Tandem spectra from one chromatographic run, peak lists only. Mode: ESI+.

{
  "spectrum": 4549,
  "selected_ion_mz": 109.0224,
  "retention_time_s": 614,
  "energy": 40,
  "ions": {"87.0041": 100, "96.0092": 26, "86.0064": 8, "72.9369": 5, "77.9986": 4, "90.9474": 3, "84.0027": 3, "74.9976": 2}
}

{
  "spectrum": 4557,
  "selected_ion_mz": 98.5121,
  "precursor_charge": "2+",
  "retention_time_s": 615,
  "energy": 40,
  "ions": {"57.0450": 100, "56.9651": 80, "87.0040": 60, "72.0443": 26, "113.9640": 24, "85.2767": 19, "93.3386": 18, "50.4797": 17, "57.0532": 17, "107.8547": 17}
}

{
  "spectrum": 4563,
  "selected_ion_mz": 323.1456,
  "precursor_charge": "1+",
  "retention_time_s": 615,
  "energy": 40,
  "ions": {"323.1460": 100, "279.8770": 72, "261.1216": 69, "56.0157": 64}
}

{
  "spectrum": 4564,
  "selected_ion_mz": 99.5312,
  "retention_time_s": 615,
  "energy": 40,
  "ions": {"56.9651": 100, "88.0236": 72, "83.0126": 72}
}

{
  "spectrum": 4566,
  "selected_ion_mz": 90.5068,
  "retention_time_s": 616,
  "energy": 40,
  "ions": {"56.9651": 100, "67.5100": 66, "76.5151": 26, "74.5435": 14, "82.0183": 12}
}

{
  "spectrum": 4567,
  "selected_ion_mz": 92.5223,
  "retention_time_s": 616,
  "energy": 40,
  "ions": {"51.6970": 100, "55.5027": 92}
}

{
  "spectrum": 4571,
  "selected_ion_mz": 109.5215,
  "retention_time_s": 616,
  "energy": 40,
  "ions": {"87.0040": 100, "96.0094": 25, "72.9371": 6, "86.0065": 5, "77.9986": 4, "74.9975": 3, "90.9478": 3, "84.0028": 2}
}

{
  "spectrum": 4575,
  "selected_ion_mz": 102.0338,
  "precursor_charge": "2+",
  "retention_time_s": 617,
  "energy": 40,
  "ions": {"56.9651": 100, "60.0448": 46, "67.5100": 44, "88.0232": 40, "76.5151": 38, "79.0178": 28, "61.0398": 12, "59.0606": 11, "97.0286": 7, "58.5048": 6}
}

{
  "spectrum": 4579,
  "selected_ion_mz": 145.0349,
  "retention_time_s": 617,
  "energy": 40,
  "ions": {"121.9660": 100, "122.0191": 92, "62.9293": 81, "97.0077": 30, "84.9597": 19, "90.0194": 14, "81.0143": 4, "60.9578": 4, "78.9973": 4, "145.0355": 3}
}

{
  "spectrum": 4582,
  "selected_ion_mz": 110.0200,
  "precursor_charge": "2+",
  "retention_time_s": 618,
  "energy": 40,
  "ions": {"87.0040": 100, "113.9635": 30, "96.0094": 27, "131.9740": 17, "86.5058": 6, "98.5119": 6, "88.0042": 4, "72.9371": 4, "87.5059": 4, "77.9988": 4}
}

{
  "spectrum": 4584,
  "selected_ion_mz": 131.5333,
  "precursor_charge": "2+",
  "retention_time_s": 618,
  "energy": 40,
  "ions": {"97.0096": 100, "88.0041": 56, "87.0040": 47, "98.0072": 28, "76.5151": 22, "99.5121": 21, "85.5204": 20, "115.9637": 17, "133.9745": 16, "89.0021": 15}
}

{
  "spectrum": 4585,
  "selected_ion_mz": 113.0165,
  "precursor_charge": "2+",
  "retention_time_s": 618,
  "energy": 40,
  "ions": {"98.0072": 100, "89.0022": 58, "90.0006": 24, "91.0009": 24, "99.0064": 22, "117.9594": 22, "135.9700": 19, "89.5032": 19, "107.0128": 9, "98.5081": 8}
}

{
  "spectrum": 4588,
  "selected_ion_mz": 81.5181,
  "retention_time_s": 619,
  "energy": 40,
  "ions": {"56.9651": 100, "54.0341": 40, "76.5151": 29, "67.5102": 24, "64.6419": 15, "70.3831": 14}
}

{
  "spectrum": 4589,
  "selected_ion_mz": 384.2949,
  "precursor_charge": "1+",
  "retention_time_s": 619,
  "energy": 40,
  "ions": {"59.0494": 100, "89.0598": 51, "115.9488": 46, "113.0566": 41, "101.0119": 38}
}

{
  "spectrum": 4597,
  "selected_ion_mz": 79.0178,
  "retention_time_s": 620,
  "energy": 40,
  "ions": {"60.0448": 100, "67.5098": 93, "75.9732": 62, "77.2951": 56, "69.2942": 50}
}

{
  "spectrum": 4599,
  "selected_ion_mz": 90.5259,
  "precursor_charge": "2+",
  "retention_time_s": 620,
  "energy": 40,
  "ions": {"56.9650": 100, "76.5151": 43, "92.0822": 32, "67.5100": 32, "88.0236": 25, "127.2042": 24, "57.7318": 23, "102.6612": 23, "122.3406": 23, "79.0177": 23}
}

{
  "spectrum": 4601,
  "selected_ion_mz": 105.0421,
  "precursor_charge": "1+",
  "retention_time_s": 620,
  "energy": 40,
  "ions": {"60.9580": 100, "105.0449": 55, "64.0160": 54, "90.0198": 31, "81.0142": 29, "58.0655": 17, "82.9910": 7, "75.8768": 7, "51.0139": 6}
}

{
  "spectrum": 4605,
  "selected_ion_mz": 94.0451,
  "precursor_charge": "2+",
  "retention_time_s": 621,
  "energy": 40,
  "ions": {"71.0291": 100, "80.0344": 56, "59.5213": 17, "68.5266": 15, "82.5371": 12, "71.5298": 12, "80.5350": 8, "72.0280": 7, "81.0333": 4, "100.0245": 4}
}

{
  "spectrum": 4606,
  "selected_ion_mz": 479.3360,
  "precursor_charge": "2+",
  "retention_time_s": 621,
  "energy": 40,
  "ions": {"89.0597": 100, "731.7957": 64, "146.7674": 61, "221.7942": 57, "285.1917": 56, "253.9685": 55, "172.8519": 55, "340.7871": 55, "275.9549": 54, "177.2783": 49}
}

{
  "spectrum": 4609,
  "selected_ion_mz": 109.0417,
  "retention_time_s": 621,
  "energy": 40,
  "ions": {"87.0040": 100, "96.0092": 29, "86.0065": 12, "72.9369": 5, "74.9978": 5, "77.9989": 4, "90.9477": 3, "95.0118": 3, "84.0028": 3}
}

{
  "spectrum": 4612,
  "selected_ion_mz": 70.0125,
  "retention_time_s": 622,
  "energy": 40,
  "ions": {"69.0449": 100, "70.0652": 13, "70.0481": 9, "70.0289": 6, "70.0399": 4}
}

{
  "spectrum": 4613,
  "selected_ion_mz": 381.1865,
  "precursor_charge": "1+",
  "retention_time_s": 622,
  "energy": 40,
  "ions": {"381.1878": 100, "179.1046": 59, "359.0154": 57, "209.0787": 55, "56.8919": 47, "239.0963": 47, "58.9649": 42}
}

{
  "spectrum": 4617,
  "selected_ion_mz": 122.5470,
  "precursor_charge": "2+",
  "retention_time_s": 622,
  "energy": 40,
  "ions": {"88.0231": 100, "79.0179": 79, "56.9651": 76, "76.5151": 38, "67.5100": 35, "97.0285": 10, "58.5048": 9, "70.0126": 7, "99.5310": 6, "90.5259": 5}
}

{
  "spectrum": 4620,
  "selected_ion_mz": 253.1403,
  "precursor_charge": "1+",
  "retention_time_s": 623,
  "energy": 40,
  "ions": {"226.8679": 100, "63.6871": 89, "60.1164": 84}
}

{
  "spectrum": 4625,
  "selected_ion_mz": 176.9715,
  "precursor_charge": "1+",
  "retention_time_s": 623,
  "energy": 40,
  "ions": {"55.9347": 100, "128.9499": 79, "72.2436": 78, "148.5621": 69}
}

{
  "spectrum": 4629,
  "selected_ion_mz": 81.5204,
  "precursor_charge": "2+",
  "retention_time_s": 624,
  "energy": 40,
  "ions": {"56.9651": 100, "54.0341": 72, "140.5144": 59, "125.7983": 54, "67.5098": 52, "73.3637": 49, "75.8099": 48, "54.2959": 46}
}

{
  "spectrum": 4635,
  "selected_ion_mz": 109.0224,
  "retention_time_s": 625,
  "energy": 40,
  "ions": {"87.0040": 100, "96.0094": 31, "86.0064": 11, "72.9371": 6, "74.9978": 5, "84.0030": 4, "77.9987": 4, "90.9479": 3}
}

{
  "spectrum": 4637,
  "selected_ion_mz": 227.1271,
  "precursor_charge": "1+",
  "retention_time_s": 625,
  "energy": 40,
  "ions": {"84.9597": 100, "119.9754": 22, "118.9677": 20, "116.9721": 19, "117.9796": 19, "102.9701": 12, "55.9346": 7, "56.9651": 7, "162.0065": 6, "116.9971": 6}
}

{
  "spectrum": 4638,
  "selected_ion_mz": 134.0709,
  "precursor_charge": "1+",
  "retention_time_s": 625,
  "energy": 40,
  "ions": {"99.0061": 100, "90.0007": 60, "134.0705": 50, "98.0073": 37, "100.0058": 34, "119.9573": 17, "91.0007": 13, "71.0290": 12, "89.0020": 11, "121.9559": 10}
}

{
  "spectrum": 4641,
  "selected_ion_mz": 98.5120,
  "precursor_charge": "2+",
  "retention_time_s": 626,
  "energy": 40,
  "ions": {"56.9651": 100, "57.0451": 91, "76.5153": 32, "87.0041": 30, "72.0443": 24, "56.0497": 21, "173.9741": 18, "110.4979": 17, "61.4044": 15, "127.3270": 15}
}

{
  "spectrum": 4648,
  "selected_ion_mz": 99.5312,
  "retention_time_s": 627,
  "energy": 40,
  "ions": {"92.0827": 100, "56.9652": 89, "87.0041": 87, "72.0442": 71}
}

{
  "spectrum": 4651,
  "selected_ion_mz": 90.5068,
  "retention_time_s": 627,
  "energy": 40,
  "ions": {"56.9651": 100, "65.9142": 21, "53.9077": 18}
}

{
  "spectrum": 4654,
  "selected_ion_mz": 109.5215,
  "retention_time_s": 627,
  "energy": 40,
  "ions": {"87.0040": 100, "96.0094": 26, "72.9372": 5, "86.0063": 5, "77.9986": 4, "90.9477": 4, "74.9978": 3}
}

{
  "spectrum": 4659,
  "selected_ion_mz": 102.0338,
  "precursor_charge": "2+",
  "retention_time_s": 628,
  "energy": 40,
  "ions": {"56.9651": 100, "60.0448": 55, "76.5151": 48, "88.0232": 41, "67.5100": 39, "79.0180": 27, "59.0608": 13, "58.5049": 12, "61.0398": 11, "85.5203": 7}
}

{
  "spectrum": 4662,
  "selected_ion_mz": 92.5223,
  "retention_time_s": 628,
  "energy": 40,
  "ions": {"82.3962": 100, "72.8405": 88}
}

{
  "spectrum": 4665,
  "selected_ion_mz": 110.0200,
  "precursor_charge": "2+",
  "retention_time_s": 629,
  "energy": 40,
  "ions": {"87.0040": 100, "113.9635": 35, "96.0094": 32, "131.9740": 22, "86.5058": 8, "97.0095": 8, "98.5121": 7, "87.5051": 5, "88.0042": 5, "72.9371": 5}
}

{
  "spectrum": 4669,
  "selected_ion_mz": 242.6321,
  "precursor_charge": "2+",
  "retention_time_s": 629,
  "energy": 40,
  "ions": {"231.1249": 100, "56.9651": 35, "149.0130": 33, "190.2532": 29, "356.7301": 26, "167.0643": 26, "439.7104": 26, "178.8032": 25, "139.4818": 25, "117.2825": 24}
}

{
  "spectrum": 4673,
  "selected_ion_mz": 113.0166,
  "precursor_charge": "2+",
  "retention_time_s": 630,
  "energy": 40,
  "ions": {"98.0073": 100, "89.0020": 69, "99.0057": 30, "117.9596": 30, "90.0006": 27, "91.0009": 20, "135.9703": 16, "118.9673": 9, "148.9691": 6, "89.5030": 5}
}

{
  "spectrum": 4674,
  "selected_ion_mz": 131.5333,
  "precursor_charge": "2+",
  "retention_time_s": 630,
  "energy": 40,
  "ions": {"97.0095": 100, "88.0043": 56, "87.0040": 35, "98.0072": 28, "99.5120": 22, "133.9744": 18, "76.5151": 18, "115.9638": 16, "85.5206": 15, "106.0146": 15}
}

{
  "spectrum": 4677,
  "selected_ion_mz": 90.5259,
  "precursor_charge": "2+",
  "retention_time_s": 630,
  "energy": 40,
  "ions": {"56.9651": 100, "76.5153": 38, "67.5100": 35, "116.4073": 21, "159.2493": 17, "111.9099": 16, "53.0369": 16, "172.8172": 16}
}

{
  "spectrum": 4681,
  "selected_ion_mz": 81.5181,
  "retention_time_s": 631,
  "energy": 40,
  "ions": {"56.9650": 100, "54.0343": 47, "67.5100": 25}
}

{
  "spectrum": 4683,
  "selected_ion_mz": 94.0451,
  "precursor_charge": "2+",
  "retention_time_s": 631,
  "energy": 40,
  "ions": {"71.0291": 100, "80.0344": 51, "59.5213": 18, "71.5298": 14, "68.5265": 13, "82.5371": 10, "80.5351": 8, "72.0279": 6, "100.0244": 4, "81.0330": 4}
}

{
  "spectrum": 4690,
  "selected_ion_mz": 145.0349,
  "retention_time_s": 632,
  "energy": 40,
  "ions": {"121.9661": 100, "62.9293": 64, "122.0192": 58, "97.0078": 18, "90.0198": 13, "84.9597": 11, "81.0141": 10, "60.9580": 7, "56.9651": 3, "103.9556": 3}
}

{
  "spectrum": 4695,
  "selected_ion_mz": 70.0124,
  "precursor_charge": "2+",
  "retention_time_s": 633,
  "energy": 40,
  "ions": {"132.1864": 100, "84.6295": 97, "64.8836": 93}
}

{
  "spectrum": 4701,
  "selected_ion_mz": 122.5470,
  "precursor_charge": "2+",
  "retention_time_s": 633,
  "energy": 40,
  "ions": {"88.0231": 100, "56.9650": 80, "79.0179": 77, "76.5152": 38, "67.5100": 36, "58.5048": 10, "97.0285": 9, "70.0126": 7, "99.5309": 5, "90.5259": 4}
}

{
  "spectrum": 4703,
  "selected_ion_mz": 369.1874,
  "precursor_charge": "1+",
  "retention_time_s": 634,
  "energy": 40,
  "ions": {"335.8478": 100, "299.9134": 91, "85.1219": 90, "53.9098": 83}
}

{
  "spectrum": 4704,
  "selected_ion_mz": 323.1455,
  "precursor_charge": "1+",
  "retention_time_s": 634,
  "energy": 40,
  "ions": {"290.8059": 100, "127.9747": 97, "63.9818": 95, "288.6864": 92, "63.9975": 90}
}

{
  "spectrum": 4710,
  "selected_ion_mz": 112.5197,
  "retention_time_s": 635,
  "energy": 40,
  "ions": {"98.0074": 100, "89.0020": 59, "99.0060": 28, "107.0127": 10, "97.0096": 10, "86.0180": 9, "77.0129": 8, "90.0009": 7, "56.9652": 5, "78.8990": 4}
}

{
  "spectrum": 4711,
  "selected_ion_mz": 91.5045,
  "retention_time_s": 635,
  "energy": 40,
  "ions": {"56.9651": 100, "59.0214": 27, "74.6852": 24, "64.4081": 23, "57.9517": 20}
}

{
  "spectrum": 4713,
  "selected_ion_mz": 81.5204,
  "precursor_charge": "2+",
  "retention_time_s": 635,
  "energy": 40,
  "ions": {"88.9206": 100, "56.9651": 97, "51.9287": 95, "83.0565": 86, "63.2806": 75}
}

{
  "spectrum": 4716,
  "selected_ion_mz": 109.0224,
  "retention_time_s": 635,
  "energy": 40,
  "ions": {"87.0040": 100, "96.0094": 26, "86.0064": 11, "74.9978": 5, "77.9987": 5, "90.9477": 4, "72.9372": 4, "84.0028": 3, "95.0118": 3}
}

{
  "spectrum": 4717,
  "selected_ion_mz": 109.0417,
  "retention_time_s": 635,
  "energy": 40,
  "ions": {"87.0041": 100, "96.0092": 22, "86.0063": 12, "74.9977": 6, "84.0027": 5, "72.9371": 5, "77.9988": 4, "90.9477": 3, "95.0117": 2}
}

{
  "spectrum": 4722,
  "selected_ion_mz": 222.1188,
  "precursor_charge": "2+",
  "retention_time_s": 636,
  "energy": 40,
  "ions": {"129.9791": 100, "364.5694": 97, "254.0029": 96, "142.4611": 96, "248.0651": 96, "105.3360": 95, "58.5488": 91, "225.6824": 91, "60.7147": 80}
}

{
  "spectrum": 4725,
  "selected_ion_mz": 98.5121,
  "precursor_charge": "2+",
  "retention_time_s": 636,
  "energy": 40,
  "ions": {"57.0451": 100, "56.9651": 51, "72.0443": 42, "57.0531": 21, "116.9949": 15, "131.9727": 13, "56.0497": 13, "71.0494": 11, "55.5663": 11, "70.0649": 10}
}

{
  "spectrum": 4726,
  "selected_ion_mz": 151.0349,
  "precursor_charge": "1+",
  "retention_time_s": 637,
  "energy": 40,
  "ions": {"97.0095": 100, "88.0041": 72, "128.0192": 25, "105.0032": 22, "100.0244": 18, "68.9522": 10, "115.9642": 10, "87.0041": 9, "91.0543": 8, "146.0298": 7}
}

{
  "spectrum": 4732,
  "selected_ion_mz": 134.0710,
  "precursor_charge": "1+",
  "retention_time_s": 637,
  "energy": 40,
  "ions": {"99.0061": 100, "90.0006": 58, "134.0710": 42, "100.0058": 33, "98.0073": 25, "119.9573": 15, "108.0110": 14, "120.9654": 10, "80.0344": 9, "71.0290": 8}
}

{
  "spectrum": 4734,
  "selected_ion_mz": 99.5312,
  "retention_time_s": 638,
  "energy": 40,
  "ions": {"83.0129": 100, "72.0447": 62}
}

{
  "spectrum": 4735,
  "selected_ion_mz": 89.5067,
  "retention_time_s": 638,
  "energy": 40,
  "ions": {"56.9651": 100, "72.0808": 71, "72.0445": 20, "55.0546": 12}
}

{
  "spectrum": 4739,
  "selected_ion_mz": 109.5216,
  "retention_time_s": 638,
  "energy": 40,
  "ions": {"87.0040": 100, "96.0094": 29, "72.9370": 6, "77.9986": 5, "90.9476": 4, "86.0065": 4, "74.9978": 3}
}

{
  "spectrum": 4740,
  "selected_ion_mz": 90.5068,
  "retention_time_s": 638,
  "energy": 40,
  "ions": {"56.9651": 100, "67.5100": 55, "76.5154": 27, "56.0899": 16, "55.1425": 14}
}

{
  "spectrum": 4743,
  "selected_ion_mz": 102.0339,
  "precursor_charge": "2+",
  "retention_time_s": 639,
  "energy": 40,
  "ions": {"56.9651": 100, "60.0448": 56, "76.5152": 56, "88.0232": 45, "67.5099": 45, "79.0180": 22, "61.0399": 16, "59.0606": 11, "85.5207": 9, "58.5049": 8}
}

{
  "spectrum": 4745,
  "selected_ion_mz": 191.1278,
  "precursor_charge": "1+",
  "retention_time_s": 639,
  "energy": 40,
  "ions": {"128.0192": 100, "105.0032": 30, "123.9629": 24, "57.9354": 24, "116.9658": 24, "86.9925": 24, "187.1933": 23}
}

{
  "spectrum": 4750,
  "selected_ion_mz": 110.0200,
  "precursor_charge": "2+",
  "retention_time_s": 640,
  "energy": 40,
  "ions": {"87.0040": 100, "96.0094": 28, "113.9635": 27, "131.9740": 20, "86.5057": 13, "97.0096": 9, "98.5122": 6, "72.9371": 5, "88.0040": 5, "87.5057": 5}
}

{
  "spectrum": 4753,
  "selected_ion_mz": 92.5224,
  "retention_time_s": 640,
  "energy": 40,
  "ions": {"68.8318": 100, "65.0332": 99, "70.9928": 97, "54.8993": 95, "61.2806": 93, "63.5272": 90}
}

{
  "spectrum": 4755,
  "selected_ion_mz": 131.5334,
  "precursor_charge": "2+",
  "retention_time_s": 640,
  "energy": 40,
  "ions": {"97.0095": 100, "88.0043": 51, "87.0040": 29, "98.0072": 27, "99.5121": 21, "133.9745": 17, "115.9638": 16, "106.0146": 16, "85.5206": 16, "76.5151": 15}
}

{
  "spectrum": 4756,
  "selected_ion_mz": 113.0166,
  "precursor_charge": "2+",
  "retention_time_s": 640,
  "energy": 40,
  "ions": {"98.0073": 100, "89.0018": 86, "99.0059": 41, "117.9594": 29, "90.0006": 24, "118.9676": 23, "135.9698": 22, "91.0009": 22, "107.0124": 20, "119.9573": 9}
}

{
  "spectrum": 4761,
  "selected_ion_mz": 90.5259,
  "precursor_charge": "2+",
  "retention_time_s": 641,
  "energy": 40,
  "ions": {"56.9652": 100, "67.5102": 30, "50.1514": 28, "154.7771": 28, "60.0525": 27, "67.7077": 26, "113.7049": 24, "129.2285": 24, "107.1895": 23}
}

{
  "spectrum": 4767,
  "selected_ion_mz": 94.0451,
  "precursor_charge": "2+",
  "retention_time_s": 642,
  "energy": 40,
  "ions": {"71.0291": 100, "80.0344": 53, "59.5213": 20, "71.5297": 14, "82.5371": 11, "68.5265": 11, "72.0280": 7, "80.5350": 7, "100.0243": 4, "81.0330": 3}
}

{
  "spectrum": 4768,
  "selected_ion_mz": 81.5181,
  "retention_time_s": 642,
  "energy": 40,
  "ions": {"56.9651": 100, "54.0343": 40, "67.5098": 28, "76.5153": 24, "58.3133": 18, "53.2469": 18}
}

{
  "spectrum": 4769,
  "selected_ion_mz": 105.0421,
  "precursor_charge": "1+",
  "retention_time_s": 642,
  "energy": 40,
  "ions": {"60.9581": 100, "105.0451": 77, "64.0160": 76, "90.0199": 38, "58.0653": 16, "64.9548": 15, "81.0141": 13, "61.0402": 10, "51.9855": 8, "78.9295": 8}
}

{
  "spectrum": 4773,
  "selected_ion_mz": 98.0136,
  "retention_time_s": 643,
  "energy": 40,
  "ions": {"56.0498": 100, "57.0450": 25, "56.9650": 11, "87.0038": 5}
}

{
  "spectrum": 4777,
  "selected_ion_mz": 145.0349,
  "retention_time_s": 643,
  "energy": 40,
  "ions": {"121.9661": 100, "62.9294": 70, "122.0191": 53, "90.0196": 14, "84.9597": 11, "97.0077": 10, "60.9580": 8, "81.0144": 4, "56.9651": 3, "78.9969": 2}
}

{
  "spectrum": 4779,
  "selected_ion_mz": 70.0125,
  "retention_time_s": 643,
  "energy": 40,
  "ions": {"57.0084": 100}
}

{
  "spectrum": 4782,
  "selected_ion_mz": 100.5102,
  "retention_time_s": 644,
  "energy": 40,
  "ions": {"60.0447": 100, "59.0606": 19}
}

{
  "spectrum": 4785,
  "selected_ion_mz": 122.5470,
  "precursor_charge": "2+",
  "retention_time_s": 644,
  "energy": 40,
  "ions": {"88.0231": 100, "56.9650": 80, "79.0179": 77, "76.5152": 38, "67.5100": 36, "97.0285": 9, "58.5047": 8, "70.0126": 7, "99.5309": 6, "85.5206": 5}
}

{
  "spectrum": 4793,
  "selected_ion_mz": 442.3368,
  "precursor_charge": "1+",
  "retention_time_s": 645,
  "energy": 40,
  "ions": {"59.0494": 100, "57.0702": 54, "89.0596": 28, "306.7658": 24}
}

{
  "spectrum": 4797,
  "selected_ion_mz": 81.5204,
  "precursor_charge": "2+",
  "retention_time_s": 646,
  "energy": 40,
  "ions": {"54.0341": 100, "56.9653": 79, "110.1636": 64, "106.1261": 62, "63.7988": 58, "157.5444": 58, "51.4544": 56, "102.7839": 53}
}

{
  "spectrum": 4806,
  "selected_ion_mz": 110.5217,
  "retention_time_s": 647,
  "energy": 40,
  "ions": {"87.0040": 100, "96.0094": 31, "97.0096": 29, "88.0039": 24, "56.9653": 8, "72.9371": 4, "90.9478": 4, "106.0147": 3}
}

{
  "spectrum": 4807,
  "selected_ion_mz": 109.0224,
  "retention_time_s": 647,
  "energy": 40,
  "ions": {"87.0039": 100, "96.0095": 26, "86.0064": 11, "74.9978": 7, "72.9371": 5, "90.9477": 4, "77.9989": 3, "84.0030": 3, "95.0117": 2}
}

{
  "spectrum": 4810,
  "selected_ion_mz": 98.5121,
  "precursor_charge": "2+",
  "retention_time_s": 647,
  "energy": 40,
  "ions": {"57.0451": 100, "56.9651": 47, "87.0041": 23, "57.0532": 18, "92.0768": 17, "72.0443": 11, "56.0499": 11, "137.6056": 10, "64.4412": 10, "62.8323": 10}
}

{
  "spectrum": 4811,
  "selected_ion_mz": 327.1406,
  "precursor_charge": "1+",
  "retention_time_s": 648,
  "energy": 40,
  "ions": {"81.0695": 100, "157.1102": 83, "121.0618": 79, "82.9405": 65, "293.0386": 64}
}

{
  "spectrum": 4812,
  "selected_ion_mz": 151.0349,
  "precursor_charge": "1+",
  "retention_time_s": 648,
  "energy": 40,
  "ions": {"97.0095": 100, "88.0042": 75, "105.0032": 22, "133.9745": 21, "118.0352": 20, "115.9640": 20, "87.0041": 19, "128.0193": 18, "146.0299": 16, "100.0241": 9}
}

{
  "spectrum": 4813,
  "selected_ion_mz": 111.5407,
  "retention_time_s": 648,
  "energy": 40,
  "ions": {"97.0095": 100, "88.0042": 56, "98.0073": 44, "56.9651": 33, "86.0182": 18, "89.0021": 14, "87.0041": 8, "88.0208": 7, "99.1061": 7}
}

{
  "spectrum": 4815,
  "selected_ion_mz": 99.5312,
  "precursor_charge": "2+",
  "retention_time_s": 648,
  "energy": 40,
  "ions": {"83.0128": 100, "56.9650": 54, "72.0445": 53, "55.0182": 47, "86.9407": 47}
}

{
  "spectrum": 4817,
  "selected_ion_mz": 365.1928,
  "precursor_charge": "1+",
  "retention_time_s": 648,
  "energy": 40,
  "ions": {"365.1922": 100, "201.8476": 43, "90.8959": 40, "180.8139": 39}
}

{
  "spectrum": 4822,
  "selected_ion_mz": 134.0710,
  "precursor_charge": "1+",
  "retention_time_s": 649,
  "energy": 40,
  "ions": {"99.0058": 100, "90.0007": 53, "119.9576": 44, "134.0709": 42, "100.0059": 40, "98.0070": 31, "120.9650": 14, "108.0115": 13, "101.0113": 8, "89.0018": 7}
}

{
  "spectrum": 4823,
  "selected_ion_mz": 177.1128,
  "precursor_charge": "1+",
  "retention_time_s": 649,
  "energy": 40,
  "ions": {"91.0540": 100, "64.5237": 96, "62.0609": 96, "59.0918": 96}
}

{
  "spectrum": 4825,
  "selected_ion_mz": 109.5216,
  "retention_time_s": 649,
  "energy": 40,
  "ions": {"87.0040": 100, "96.0094": 23, "74.9978": 6, "77.9986": 5, "72.9371": 5, "86.0065": 5, "90.9474": 3, "84.0030": 2, "95.0117": 2}
}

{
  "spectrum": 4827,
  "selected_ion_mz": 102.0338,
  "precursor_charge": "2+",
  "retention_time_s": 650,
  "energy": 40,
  "ions": {"56.9651": 100, "60.0447": 69, "76.5151": 54, "67.5100": 42, "88.0231": 41, "79.0177": 31, "61.0399": 14, "58.5048": 11, "59.0606": 11, "85.5206": 10}
}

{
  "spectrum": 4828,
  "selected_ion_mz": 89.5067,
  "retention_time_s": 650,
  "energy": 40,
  "ions": {"56.9651": 100, "72.0809": 90, "72.0445": 23, "87.0039": 14}
}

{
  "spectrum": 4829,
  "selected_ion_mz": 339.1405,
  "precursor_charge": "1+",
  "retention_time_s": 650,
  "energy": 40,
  "ions": {"147.4556": 100, "137.0576": 97, "254.1571": 96, "136.6655": 92, "61.8726": 91, "161.8176": 90, "52.4407": 90, "70.7534": 85, "71.5402": 76}
}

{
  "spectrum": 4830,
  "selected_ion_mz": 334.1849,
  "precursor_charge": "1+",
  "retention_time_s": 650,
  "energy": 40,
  "ions": {"59.9716": 100, "120.9935": 95, "279.6912": 87, "79.8919": 78}
}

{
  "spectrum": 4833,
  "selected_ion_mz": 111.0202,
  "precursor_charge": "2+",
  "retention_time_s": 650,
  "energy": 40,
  "ions": {"87.0040": 100, "97.0097": 73, "88.0042": 36, "113.9634": 30, "96.0094": 25, "76.5151": 20, "131.9742": 19, "115.9639": 17, "85.5204": 9, "56.9651": 8}
}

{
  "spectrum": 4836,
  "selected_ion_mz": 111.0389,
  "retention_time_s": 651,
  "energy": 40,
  "ions": {"87.0039": 100, "97.0095": 61, "88.0041": 35, "96.0095": 19, "98.0074": 9, "106.0146": 7, "88.0232": 7, "72.9374": 5, "90.9478": 5, "56.9651": 5}
}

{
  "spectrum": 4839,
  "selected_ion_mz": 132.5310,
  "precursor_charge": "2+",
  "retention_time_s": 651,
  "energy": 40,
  "ions": {"86.0963": 100, "97.0095": 43, "98.0072": 42, "88.0040": 23, "89.0020": 21, "69.0700": 9, "99.5120": 9, "115.9637": 9, "100.5100": 8, "117.9594": 7}
}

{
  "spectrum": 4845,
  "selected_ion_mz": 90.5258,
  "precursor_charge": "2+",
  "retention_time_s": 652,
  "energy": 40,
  "ions": {"67.5100": 100, "56.9649": 89, "67.4506": 68, "149.7002": 56, "55.2883": 53, "94.0430": 52, "67.7255": 51}
}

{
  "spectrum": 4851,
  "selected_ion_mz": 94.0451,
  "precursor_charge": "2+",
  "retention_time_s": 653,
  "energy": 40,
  "ions": {"71.0291": 100, "80.0343": 58, "59.5213": 17, "71.5297": 16, "68.5266": 15, "82.5371": 12, "72.0279": 9, "80.5350": 7, "100.0242": 4, "81.0335": 4}
}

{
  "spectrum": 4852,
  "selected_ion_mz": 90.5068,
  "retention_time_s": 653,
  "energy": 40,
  "ions": {"56.9651": 100, "76.5148": 31, "57.4229": 18, "67.5102": 17, "68.5313": 15}
}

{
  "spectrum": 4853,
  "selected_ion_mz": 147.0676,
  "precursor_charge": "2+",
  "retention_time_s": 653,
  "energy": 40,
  "ions": {"56.9651": 100, "112.5437": 85, "121.5494": 36, "207.0531": 32, "189.0432": 29, "124.0520": 29, "57.0701": 28, "123.9643": 25, "67.5101": 20, "69.0700": 20}
}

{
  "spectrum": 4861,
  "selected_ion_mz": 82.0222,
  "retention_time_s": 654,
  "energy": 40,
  "ions": {"56.9651": 100, "74.0965": 93, "54.0340": 92, "56.0498": 53, "73.0649": 50}
}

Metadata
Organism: Canis lupus familiaris
MS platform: Thermo Q Exactive Orbitrap
Material: serum
Run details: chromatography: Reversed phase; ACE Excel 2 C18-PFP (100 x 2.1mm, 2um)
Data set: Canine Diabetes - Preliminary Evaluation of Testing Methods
